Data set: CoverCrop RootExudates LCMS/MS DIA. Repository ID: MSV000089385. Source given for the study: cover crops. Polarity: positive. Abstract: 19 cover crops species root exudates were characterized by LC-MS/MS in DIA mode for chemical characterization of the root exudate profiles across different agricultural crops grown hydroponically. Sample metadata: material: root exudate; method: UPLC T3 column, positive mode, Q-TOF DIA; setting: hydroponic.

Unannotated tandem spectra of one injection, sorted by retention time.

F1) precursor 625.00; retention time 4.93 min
mz: [233.203, 151.123, 69.045, 361.220, 234.205, 152.126, 267.163, 549.362, 375.199, 185.084, 362.224, 114.092, 450.293, 583.329, 384.204, 553.319, 305.221, 269.160, 271.061, 83.086, 235.208, 463.325, 567.298, 133.087, 100.113, 112.112, 365.193, 187.081, 149.024, 569.312, 233.281]
I: [100, 92, 39, 36, 30, 10, 10, 7, 7, 6, 6, 6, 6, 5, 5, 4, 4, 3, 3, 3, 3, 3, 3, 2, 2, 2, 2, 2, 2, 2, 2]

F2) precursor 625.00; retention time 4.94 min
mz: [233.203, 151.123, 361.220, 69.045, 234.205, 267.163, 152.126, 185.084, 375.199, 549.363, 362.224, 114.092, 553.319, 583.329, 269.160, 567.299, 384.205, 112.112, 450.294, 463.325, 187.082, 149.024, 365.194, 83.086, 235.208, 479.283, 305.221, 133.087, 207.066, 445.205, 268.166, 100.113, 550.365, 421.111]
I: [100, 87, 44, 37, 26, 13, 9, 9, 8, 7, 7, 7, 6, 6, 4, 4, 4, 3, 3, 3, 3, 3, 3, 3, 2, 2, 2, 2, 2, 2, 2, 2, 2, 2]

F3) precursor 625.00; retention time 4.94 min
mz: [233.202, 151.123, 361.220, 69.045, 234.205, 267.163, 185.084, 375.199, 553.320, 114.092, 362.224, 549.362, 152.126, 269.160, 567.299, 583.329, 187.082, 463.325, 112.112, 365.194, 479.283, 149.024, 207.066, 268.166, 301.125, 302.212, 445.205, 351.227, 421.111, 210.149, 554.323, 419.225, 83.086, 100.113, 611.325, 450.295]
I: [100, 72, 58, 33, 21, 21, 15, 11, 11, 10, 10, 8, 7, 7, 6, 5, 5, 4, 4, 4, 4, 4, 4, 3, 3, 3, 3, 3, 3, 3, 3, 2, 2, 2, 2, 2]

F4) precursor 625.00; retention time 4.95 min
mz: [233.202, 361.220, 151.123, 267.163, 69.045, 185.084, 553.319, 234.205, 375.199, 302.212, 362.224, 114.091, 269.160, 567.298, 549.362, 187.081, 463.325, 268.166, 112.112, 365.193, 479.283, 149.023, 301.124, 207.066, 152.126, 351.226, 554.323, 421.111, 419.226, 303.122, 445.206, 210.149, 186.088, 100.113, 583.328, 307.153]
I: [100, 89, 62, 40, 33, 30, 20, 17, 16, 16, 15, 15, 13, 10, 10, 10, 9, 7, 7, 7, 7, 7, 6, 6, 6, 5, 5, 5, 5, 4, 4, 4, 4, 4, 3, 3]

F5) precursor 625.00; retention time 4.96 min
mz: [361.220, 233.202, 267.163, 185.084, 302.212, 151.123, 69.045, 553.320, 375.199, 269.160, 362.224, 114.092, 463.326, 187.081, 567.299, 549.363, 268.166, 479.283, 234.205, 149.024, 112.112, 303.214, 301.124, 207.066, 365.194, 186.088, 303.122, 421.112, 419.225, 477.339, 554.324, 535.382, 210.149, 351.227, 311.184, 100.112]
I: [100, 62, 59, 43, 42, 38, 25, 25, 19, 19, 18, 17, 16, 14, 12, 11, 10, 10, 9, 9, 9, 8, 8, 8, 8, 6, 6, 6, 6, 5, 5, 5, 5, 5, 4, 4]

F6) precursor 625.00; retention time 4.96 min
mz: [361.220, 267.163, 302.212, 185.084, 233.202, 553.320, 269.160, 151.123, 69.045, 463.326, 375.199, 187.082, 362.224, 114.091, 303.215, 479.283, 567.299, 268.166, 549.362, 301.124, 149.024, 112.112, 207.065, 365.193, 477.340, 535.382, 186.088, 421.111, 554.323, 303.122, 419.224, 234.205, 311.184, 464.327, 210.150, 491.320]
I: [100, 76, 71, 55, 34, 28, 25, 24, 21, 20, 20, 18, 17, 17, 15, 14, 14, 13, 11, 11, 11, 9, 8, 8, 8, 8, 7, 7, 7, 7, 7, 6, 5, 5, 5, 5]

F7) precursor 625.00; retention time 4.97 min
mz: [361.220, 302.212, 267.163, 185.084, 553.320, 269.160, 69.045, 375.200, 233.201, 187.082, 463.325, 303.215, 151.123, 479.283, 362.224, 114.092, 268.166, 549.362, 301.124, 567.299, 149.024, 477.340, 112.112, 554.323, 207.066, 303.121, 186.088, 535.382, 421.111, 419.225, 365.193, 457.153, 311.183, 305.223, 210.148, 464.328]
I: [100, 95, 94, 67, 39, 30, 24, 22, 21, 21, 20, 19, 19, 18, 17, 17, 15, 14, 14, 13, 12, 11, 10, 10, 10, 9, 8, 8, 8, 8, 7, 6, 6, 6, 5, 5]

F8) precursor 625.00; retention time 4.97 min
mz: [267.163, 361.220, 302.212, 185.084, 553.320, 269.160, 187.082, 375.199, 69.045, 479.283, 549.362, 114.092, 303.215, 362.224, 268.166, 463.325, 301.124, 233.202, 151.123, 567.299, 554.323, 149.024, 477.340, 112.112, 457.154, 207.066, 303.122, 419.226, 365.193, 186.088, 421.111, 535.381, 210.149, 497.201, 311.184, 270.164]
I: [100, 100, 86, 74, 58, 33, 24, 23, 23, 22, 19, 18, 18, 18, 17, 16, 15, 15, 15, 15, 15, 13, 11, 10, 10, 10, 9, 9, 8, 8, 8, 7, 6, 6, 6, 6]

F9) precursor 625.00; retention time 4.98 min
mz: [267.163, 361.220, 553.319, 185.084, 302.212, 269.160, 187.081, 69.045, 375.199, 479.283, 554.322, 549.362, 114.092, 268.166, 567.299, 362.224, 301.124, 151.123, 457.154, 463.324, 149.025, 233.202, 303.215, 112.112, 477.340, 365.193, 303.122, 419.225, 186.087, 450.293, 497.200, 207.066, 421.111, 210.148, 550.365, 491.320]
I: [100, 89, 83, 78, 51, 32, 26, 22, 22, 22, 20, 20, 18, 17, 16, 15, 13, 13, 12, 12, 12, 11, 10, 9, 9, 9, 9, 9, 8, 8, 8, 7, 7, 6, 6, 6]

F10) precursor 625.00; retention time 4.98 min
mz: [553.320, 267.163, 185.084, 361.220, 269.160, 187.082, 554.323, 302.212, 549.363, 479.283, 69.045, 375.199, 567.300, 114.092, 268.166, 457.154, 362.224, 149.026, 450.293, 301.124, 365.194, 151.123, 112.112, 419.225, 497.200, 186.088, 233.202, 303.123, 249.124, 463.326, 477.340, 207.066, 226.156, 210.149, 270.164, 550.366]
I: [100, 96, 76, 73, 33, 26, 25, 22, 21, 20, 19, 19, 18, 17, 16, 14, 12, 12, 11, 10, 10, 10, 9, 9, 8, 8, 8, 8, 7, 7, 6, 6, 6, 6, 6, 6]

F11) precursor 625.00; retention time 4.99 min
mz: [553.319, 267.163, 185.084, 361.220, 269.160, 549.362, 187.081, 554.322, 567.299, 479.283, 69.045, 375.199, 114.091, 450.293, 457.153, 268.166, 149.026, 362.224, 365.193, 419.225, 112.112, 301.124, 151.123, 302.212, 249.123, 226.154, 186.087, 477.341, 550.365, 233.202, 303.121, 497.200, 210.149, 491.318, 569.297, 568.302]
I: [100, 97, 77, 70, 32, 28, 24, 24, 23, 23, 20, 18, 18, 18, 17, 17, 12, 12, 11, 10, 9, 9, 9, 9, 8, 8, 8, 8, 8, 7, 7, 6, 6, 6, 6, 5]

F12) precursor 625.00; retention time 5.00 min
mz: [267.163, 553.319, 361.220, 185.084, 549.362, 450.294, 269.161, 567.299, 479.283, 114.092, 187.081, 554.323, 69.045, 375.199, 457.153, 268.166, 365.193, 362.224, 149.027, 477.341, 419.225, 550.365, 301.124, 112.112, 151.123, 249.124, 210.149, 186.087, 303.122, 451.297, 226.156, 561.362, 233.202, 568.301, 449.259, 227.176]
I: [100, 94, 83, 78, 46, 35, 33, 32, 32, 26, 25, 23, 21, 21, 21, 17, 15, 15, 14, 13, 13, 13, 12, 12, 12, 10, 9, 8, 8, 8, 8, 8, 7, 7, 7, 7]

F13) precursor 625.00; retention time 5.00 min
mz: [361.220, 267.163, 553.320, 450.294, 185.085, 549.363, 479.283, 567.300, 114.092, 269.161, 375.199, 365.194, 187.081, 554.323, 457.154, 550.365, 69.045, 419.226, 451.297, 477.342, 362.224, 149.026, 301.124, 112.113, 268.167, 210.149, 303.122, 151.123, 249.124, 381.190, 208.114, 227.175, 226.156, 224.144, 561.364, 133.088]
I: [100, 89, 87, 72, 71, 65, 45, 39, 37, 29, 24, 24, 23, 21, 19, 19, 18, 18, 17, 17, 17, 17, 17, 16, 15, 13, 12, 11, 11, 11, 11, 10, 10, 10, 10, 10]

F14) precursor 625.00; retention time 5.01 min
mz: [450.294, 361.220, 553.320, 549.362, 267.163, 479.283, 114.092, 185.084, 567.299, 365.194, 375.199, 451.297, 406.216, 419.225, 554.323, 149.024, 301.124, 112.112, 269.161, 362.224, 576.408, 187.082, 550.364, 477.340, 69.045, 381.189, 210.149, 227.176, 208.113, 209.119, 303.122, 207.066, 224.144, 457.153, 133.087, 228.163]
I: [100, 99, 84, 57, 51, 49, 44, 44, 38, 27, 25, 24, 22, 21, 21, 19, 18, 18, 18, 17, 15, 15, 15, 15, 14, 14, 14, 12, 12, 11, 11, 11, 11, 11, 11, 10]

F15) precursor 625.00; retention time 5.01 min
mz: [553.320, 450.294, 361.220, 479.283, 114.092, 549.362, 567.299, 406.217, 365.193, 267.162, 554.323, 185.084, 576.410, 419.226, 451.297, 375.198, 149.025, 112.113, 362.224, 563.378, 301.123, 406.718, 569.308, 133.087, 210.149, 379.260, 207.066, 281.223, 227.175, 480.288, 381.188, 303.122, 224.144, 550.366, 613.341, 568.303]
I: [100, 88, 82, 42, 40, 34, 33, 31, 29, 24, 24, 23, 22, 21, 20, 19, 17, 15, 14, 14, 13, 12, 12, 11, 11, 11, 10, 10, 10, 10, 10, 9, 9, 9, 9, 8]

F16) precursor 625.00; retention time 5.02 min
mz: [553.319, 361.219, 450.293, 406.218, 479.283, 114.092, 365.193, 567.298, 576.409, 554.322, 563.377, 149.024, 419.225, 281.223, 549.362, 112.112, 375.199, 133.087, 569.308, 406.718, 207.066, 451.298, 379.259, 185.084, 362.224, 405.246, 267.163, 210.149, 293.223, 301.124, 613.340, 480.286, 577.412, 227.175, 568.303, 211.145]
I: [100, 56, 49, 37, 35, 32, 28, 27, 25, 23, 19, 18, 18, 15, 15, 14, 14, 14, 12, 12, 12, 11, 11, 10, 10, 10, 10, 10, 10, 9, 9, 8, 8, 7, 7, 7]

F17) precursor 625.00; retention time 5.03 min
mz: [553.320, 406.218, 361.220, 114.092, 479.283, 576.409, 365.194, 554.322, 567.299, 450.294, 563.377, 149.024, 281.223, 406.718, 405.246, 419.225, 133.087, 569.308, 207.065, 112.112, 293.223, 613.340, 375.199, 379.261, 577.413, 356.205, 210.149, 421.110, 362.225, 89.060, 301.124, 229.048, 211.145, 307.152, 480.287, 549.363]
I: [100, 44, 42, 29, 29, 27, 26, 24, 23, 23, 21, 21, 18, 16, 15, 15, 14, 13, 12, 12, 12, 11, 9, 9, 8, 8, 8, 8, 7, 7, 7, 7, 7, 7, 6, 6]

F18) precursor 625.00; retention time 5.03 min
mz: [553.319, 406.217, 149.024, 563.377, 114.091, 361.220, 405.246, 365.193, 479.282, 576.409, 554.322, 281.223, 567.298, 406.718, 207.066, 133.087, 569.309, 419.225, 613.341, 293.222, 112.113, 450.294, 356.204, 421.110, 229.048, 89.060, 564.380, 375.199, 121.029, 210.149, 403.209, 177.112, 307.152, 577.412, 407.220, 249.123]
I: [100, 60, 33, 29, 29, 28, 28, 26, 26, 26, 25, 24, 24, 21, 18, 17, 16, 15, 15, 12, 12, 11, 11, 11, 10, 10, 9, 8, 8, 8, 8, 8, 7, 7, 7, 7]

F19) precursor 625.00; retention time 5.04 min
mz: [553.319, 406.218, 405.246, 563.377, 149.024, 281.222, 114.091, 365.193, 207.066, 567.298, 479.282, 361.220, 576.409, 406.718, 554.322, 133.086, 569.310, 613.339, 419.225, 421.110, 564.381, 229.048, 356.204, 121.029, 112.112, 293.222, 89.060, 351.225, 210.150, 307.153, 403.209, 199.144, 177.112, 313.071, 450.293, 473.148]
I: [100, 73, 57, 57, 56, 38, 35, 32, 30, 29, 28, 27, 27, 26, 24, 21, 21, 19, 18, 17, 16, 16, 16, 15, 13, 13, 11, 11, 10, 10, 10, 10, 10, 10, 9, 9]

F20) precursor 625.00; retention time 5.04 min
mz: [405.245, 563.377, 149.023, 553.319, 406.219, 281.223, 207.066, 114.091, 365.193, 567.298, 479.282, 564.380, 576.409, 229.048, 421.111, 361.219, 473.148, 121.029, 406.718, 419.225, 554.323, 133.086, 569.309, 112.113, 351.225, 313.071, 356.205, 613.339, 204.981, 199.144, 298.047, 307.153, 210.149, 293.223, 301.124, 89.060]
I: [100, 98, 87, 78, 62, 51, 51, 41, 39, 32, 31, 28, 27, 26, 25, 25, 25, 24, 21, 21, 20, 20, 17, 17, 16, 16, 16, 15, 14, 13, 13, 12, 12, 11, 11, 11]

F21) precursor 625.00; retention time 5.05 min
mz: [405.246, 149.024, 563.378, 207.066, 281.223, 365.193, 114.092, 229.048, 553.319, 421.111, 473.148, 406.222, 564.381, 121.029, 479.282, 567.299, 313.071, 576.409, 361.219, 419.225, 298.047, 204.981, 112.112, 351.225, 597.346, 199.144, 406.251, 437.261, 349.127, 265.107, 535.383, 133.087, 406.718, 307.152, 152.062, 305.184]
I: [100, 93, 85, 50, 44, 31, 31, 30, 30, 28, 28, 27, 26, 23, 21, 20, 20, 18, 17, 16, 14, 14, 14, 14, 12, 12, 11, 10, 10, 10, 9, 9, 9, 9, 9, 9]

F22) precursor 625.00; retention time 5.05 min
mz: [405.246, 149.024, 563.378, 207.066, 281.223, 473.148, 229.047, 365.193, 421.110, 114.092, 121.029, 313.071, 406.245, 564.380, 298.047, 479.283, 204.981, 576.408, 597.345, 419.225, 361.220, 112.112, 567.299, 553.318, 351.225, 152.062, 199.144, 349.127, 437.262, 265.107, 307.152, 561.362, 475.325, 282.227, 210.149, 417.210]
I: [100, 95, 67, 55, 41, 35, 31, 31, 30, 26, 26, 24, 22, 20, 17, 16, 15, 14, 14, 14, 13, 12, 12, 12, 12, 11, 11, 11, 10, 10, 10, 9, 8, 8, 8, 8]

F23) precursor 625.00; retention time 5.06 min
mz: [405.246, 149.024, 563.377, 207.065, 473.148, 281.223, 365.193, 421.110, 229.048, 313.072, 114.092, 121.029, 406.247, 597.346, 298.048, 564.380, 204.981, 479.283, 419.225, 576.409, 112.112, 152.062, 307.152, 349.127, 561.362, 199.144, 265.107, 463.325, 210.149, 361.218, 437.261, 351.225, 475.324, 366.197, 282.226, 439.357]
I: [100, 92, 52, 51, 42, 38, 37, 29, 28, 25, 25, 24, 20, 17, 17, 15, 14, 14, 13, 12, 12, 12, 11, 11, 11, 10, 9, 9, 8, 8, 8, 8, 8, 7, 7, 7]

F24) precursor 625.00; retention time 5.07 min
mz: [405.246, 149.024, 473.148, 563.377, 207.066, 365.193, 281.222, 421.110, 114.092, 229.047, 121.029, 406.249, 597.349, 313.071, 463.325, 439.357, 564.380, 479.283, 419.225, 112.112, 349.126, 307.152, 298.047, 152.062, 576.407, 561.362, 199.145, 204.981, 611.324, 457.367, 474.152, 366.198, 210.149, 265.108, 421.346, 475.324]
I: [100, 75, 55, 44, 42, 41, 33, 27, 25, 24, 19, 19, 18, 18, 14, 14, 13, 13, 13, 13, 12, 12, 11, 11, 11, 9, 9, 9, 9, 8, 8, 8, 8, 8, 7, 7]

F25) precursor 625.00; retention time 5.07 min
mz: [405.246, 473.148, 149.024, 563.378, 365.194, 207.066, 421.111, 281.223, 114.092, 229.048, 597.351, 406.249, 439.357, 463.325, 112.112, 564.380, 419.225, 121.029, 349.127, 457.367, 479.282, 611.326, 421.346, 576.409, 313.072, 474.152, 307.152, 210.149, 561.362, 199.145, 152.062, 100.112, 366.197, 298.048, 475.325, 289.228]
I: [100, 60, 50, 45, 33, 29, 24, 23, 22, 20, 20, 20, 19, 19, 13, 13, 12, 12, 12, 11, 10, 10, 10, 10, 9, 9, 8, 8, 7, 7, 7, 6, 6, 6, 6, 6]

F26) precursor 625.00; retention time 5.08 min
mz: [405.246, 563.377, 473.148, 149.024, 421.111, 207.066, 365.193, 597.352, 406.249, 463.325, 114.092, 439.357, 229.048, 564.380, 281.223, 112.112, 419.225, 349.127, 576.408, 457.368, 421.346, 611.324, 479.282, 474.151, 121.030, 289.228, 210.149, 475.326, 307.153, 561.363, 228.163, 100.113, 440.361, 615.390, 471.168, 464.326]
I: [100, 52, 50, 32, 24, 22, 20, 19, 19, 18, 18, 18, 17, 15, 14, 12, 11, 11, 11, 10, 10, 9, 9, 7, 7, 6, 6, 5, 5, 5, 5, 5, 5, 5, 5, 5]

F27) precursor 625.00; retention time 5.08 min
mz: [405.246, 563.378, 473.148, 149.024, 421.111, 564.381, 597.350, 406.249, 207.066, 114.092, 229.048, 463.325, 439.357, 365.194, 576.408, 349.127, 112.112, 419.226, 611.325, 281.223, 479.283, 289.228, 457.368, 471.169, 421.346, 475.326, 210.148, 598.353, 541.396, 547.861, 91.054, 345.189, 228.161, 548.365, 474.153, 100.113]
I: [100, 72, 32, 24, 22, 22, 20, 19, 18, 17, 15, 14, 13, 12, 12, 12, 11, 11, 9, 8, 8, 8, 7, 6, 6, 6, 6, 5, 5, 5, 4, 4, 4, 4, 4, 4]

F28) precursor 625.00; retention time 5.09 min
mz: [405.246, 563.378, 564.381, 149.024, 421.111, 406.250, 597.348, 114.091, 207.066, 473.148, 576.409, 229.048, 112.112, 419.226, 463.326, 349.127, 611.324, 541.396, 439.358, 365.193, 289.228, 475.325, 210.149, 471.169, 547.861, 565.383, 479.282, 548.365, 311.183, 598.350, 333.179, 561.361, 577.412, 579.354, 281.223, 91.054]
I: [100, 94, 29, 21, 19, 19, 18, 17, 15, 15, 14, 11, 11, 11, 9, 9, 8, 7, 7, 7, 7, 6, 6, 5, 5, 5, 5, 5, 4, 4, 4, 4, 4, 4, 4, 4]

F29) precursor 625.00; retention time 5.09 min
mz: [405.246, 563.378, 564.380, 149.024, 406.249, 597.347, 576.409, 114.092, 421.111, 207.066, 229.048, 419.225, 112.113, 611.324, 541.396, 475.325, 333.179, 349.127, 210.149, 547.862, 473.149, 311.183, 365.194, 565.383, 228.163, 577.412, 471.170, 289.228, 561.363, 479.283, 463.325, 598.350, 548.363, 100.112, 439.358, 91.054]
I: [100, 97, 29, 20, 19, 17, 17, 17, 16, 15, 12, 11, 10, 9, 8, 7, 7, 6, 6, 6, 5, 5, 5, 5, 5, 5, 4, 4, 4, 4, 4, 4, 4, 4, 4, 4]

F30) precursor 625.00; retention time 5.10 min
mz: [405.246, 563.378, 564.381, 597.347, 149.024, 576.409, 406.250, 207.066, 421.111, 229.048, 114.092, 419.226, 611.325, 112.112, 333.179, 541.396, 475.325, 311.184, 598.350, 577.414, 210.150, 547.861, 565.384, 365.193, 121.029, 548.363, 536.331, 269.081, 561.363, 228.162, 100.113, 349.128, 279.094, 523.308, 201.048, 479.284]
I: [100, 89, 27, 25, 24, 20, 19, 18, 17, 17, 16, 13, 10, 10, 10, 7, 7, 6, 6, 6, 6, 6, 5, 5, 4, 4, 4, 4, 4, 4, 4, 4, 4, 4, 3, 3]

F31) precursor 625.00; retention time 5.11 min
mz: [405.246, 563.378, 597.346, 149.024, 564.381, 576.409, 207.066, 229.048, 406.250, 421.111, 114.092, 419.225, 333.179, 598.350, 611.325, 112.112, 577.412, 475.325, 541.396, 121.029, 210.150, 311.183, 365.193, 547.861, 565.384, 523.309, 269.081, 228.162, 536.330, 548.364, 354.190, 100.113, 561.362, 613.325, 279.094, 422.114]
I: [100, 80, 37, 30, 24, 23, 21, 20, 19, 18, 16, 13, 11, 10, 9, 9, 7, 7, 6, 6, 5, 5, 4, 4, 4, 4, 4, 4, 4, 4, 4, 4, 3, 3, 3, 3]

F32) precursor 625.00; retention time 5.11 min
mz: [405.247, 563.380, 597.349, 149.024, 576.411, 564.383, 207.066, 229.048, 114.092, 406.251, 421.112, 112.113, 598.352, 419.227, 121.029, 333.180, 611.328, 577.414, 84.960, 428.230, 541.399, 65.039, 100.113, 89.060, 83.086, 133.086, 475.327, 210.150, 354.190, 204.982, 463.327, 565.385, 523.312, 365.195, 77.039, 79.055]
I: [100, 88, 53, 38, 28, 25, 23, 19, 18, 18, 18, 14, 14, 13, 10, 9, 9, 8, 7, 7, 6, 6, 6, 6, 6, 5, 5, 5, 5, 5, 4, 4, 4, 4, 4, 4]

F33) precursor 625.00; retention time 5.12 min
mz: [563.378, 405.246, 597.346, 149.024, 576.409, 564.381, 207.066, 598.349, 406.249, 229.048, 114.092, 421.110, 419.225, 577.412, 611.325, 428.229, 121.029, 112.112, 541.396, 463.325, 450.293, 204.982, 333.179, 613.326, 133.086, 565.383, 523.309, 210.150, 475.326, 469.331, 354.189, 575.365, 265.108, 599.352, 536.330, 269.081]
I: [100, 89, 73, 37, 34, 30, 19, 19, 17, 15, 14, 13, 12, 11, 10, 9, 9, 8, 8, 7, 6, 6, 6, 6, 5, 5, 5, 5, 5, 4, 4, 4, 4, 4, 4, 4]

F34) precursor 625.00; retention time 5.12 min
mz: [563.378, 405.246, 597.345, 149.024, 576.409, 564.381, 598.349, 207.066, 406.249, 114.092, 229.048, 419.225, 428.230, 611.325, 463.325, 121.029, 577.412, 450.293, 421.111, 541.396, 112.112, 204.981, 613.326, 523.309, 133.086, 565.383, 536.331, 210.149, 428.732, 599.352, 265.108, 575.367, 590.422, 354.190, 269.082, 473.201]
I: [100, 77, 74, 38, 32, 30, 20, 18, 14, 12, 11, 11, 11, 11, 10, 10, 10, 10, 10, 7, 7, 7, 6, 6, 5, 5, 5, 5, 4, 4, 4, 4, 4, 4, 4, 3]

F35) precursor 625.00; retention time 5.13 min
mz: [563.378, 405.246, 597.346, 149.024, 564.381, 576.410, 207.066, 450.293, 428.231, 598.350, 463.326, 406.250, 611.325, 114.092, 121.029, 419.225, 229.048, 421.112, 577.412, 204.981, 541.396, 613.331, 112.112, 523.309, 565.384, 133.087, 428.732, 536.331, 210.149, 473.200, 541.226, 265.108, 354.189, 269.082, 365.194, 451.299]
I: [100, 63, 55, 36, 29, 25, 18, 15, 15, 15, 12, 12, 11, 11, 10, 10, 9, 9, 7, 7, 7, 6, 6, 6, 5, 5, 5, 5, 4, 4, 4, 4, 4, 4, 4, 4]

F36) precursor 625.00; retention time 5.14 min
mz: [563.378, 405.246, 597.346, 149.024, 564.381, 450.294, 428.230, 576.409, 207.065, 463.325, 114.092, 406.249, 611.325, 598.349, 121.029, 419.226, 428.732, 229.048, 541.397, 421.111, 204.981, 133.086, 613.334, 523.308, 577.412, 451.297, 565.383, 112.112, 473.201, 541.226, 210.149, 354.189, 301.125, 365.194, 536.330, 265.108]
I: [100, 54, 35, 34, 30, 22, 21, 19, 15, 12, 10, 10, 10, 10, 9, 9, 8, 7, 7, 7, 7, 6, 6, 6, 6, 5, 5, 5, 5, 5, 5, 4, 4, 4, 4, 4]

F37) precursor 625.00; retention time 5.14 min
mz: [563.378, 405.246, 450.294, 149.024, 564.381, 428.231, 597.347, 576.410, 207.066, 428.732, 463.327, 114.092, 406.250, 611.326, 419.226, 451.298, 121.029, 541.397, 421.111, 598.350, 613.338, 133.087, 523.309, 204.981, 229.048, 210.149, 565.383, 112.113, 577.414, 473.200, 354.189, 365.193, 269.081, 541.226, 429.232, 89.060]
I: [100, 56, 38, 31, 30, 29, 24, 17, 13, 11, 11, 11, 11, 10, 9, 9, 9, 7, 7, 6, 6, 6, 6, 6, 6, 6, 5, 5, 5, 5, 4, 4, 4, 4, 4, 4]

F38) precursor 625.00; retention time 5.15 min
mz: [563.378, 405.246, 450.294, 564.381, 428.230, 597.346, 149.024, 576.410, 451.297, 114.092, 406.249, 428.731, 419.225, 463.326, 207.066, 611.325, 523.309, 613.340, 541.397, 421.111, 133.086, 598.350, 285.076, 210.149, 121.029, 455.352, 112.113, 365.194, 565.383, 311.184, 577.412, 464.321, 269.082, 354.188, 463.251, 89.060]
I: [100, 64, 59, 30, 29, 25, 25, 17, 14, 13, 12, 12, 11, 10, 10, 9, 8, 8, 8, 7, 7, 7, 7, 7, 6, 6, 6, 5, 5, 5, 4, 4, 4, 4, 4, 4]

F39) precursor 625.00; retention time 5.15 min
mz: [563.378, 405.246, 450.294, 597.346, 564.381, 428.230, 576.409, 149.024, 451.297, 114.092, 406.250, 285.077, 463.325, 419.226, 455.352, 611.325, 523.309, 598.350, 428.732, 541.396, 210.149, 613.344, 207.066, 270.053, 133.087, 421.111, 365.193, 473.363, 112.112, 565.384, 464.319, 437.341, 577.412, 311.183, 269.081, 121.029]
I: [100, 67, 67, 34, 30, 23, 18, 17, 15, 14, 13, 13, 13, 12, 10, 10, 9, 9, 8, 8, 8, 7, 7, 7, 6, 6, 6, 6, 6, 5, 5, 5, 5, 5, 4, 4]

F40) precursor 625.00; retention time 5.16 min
mz: [563.378, 405.246, 450.294, 597.346, 564.381, 285.077, 463.325, 576.410, 114.092, 428.231, 598.350, 451.297, 419.225, 406.249, 149.024, 455.352, 270.053, 611.325, 523.309, 541.397, 210.148, 473.363, 464.322, 365.194, 437.342, 207.066, 112.112, 565.384, 463.251, 590.418, 487.164, 613.335, 133.087, 428.731, 577.412, 253.051]
I: [100, 65, 51, 43, 31, 20, 18, 17, 14, 13, 12, 12, 12, 12, 11, 11, 11, 10, 9, 9, 9, 7, 7, 6, 6, 6, 6, 5, 5, 5, 5, 5, 5, 5, 5, 4]
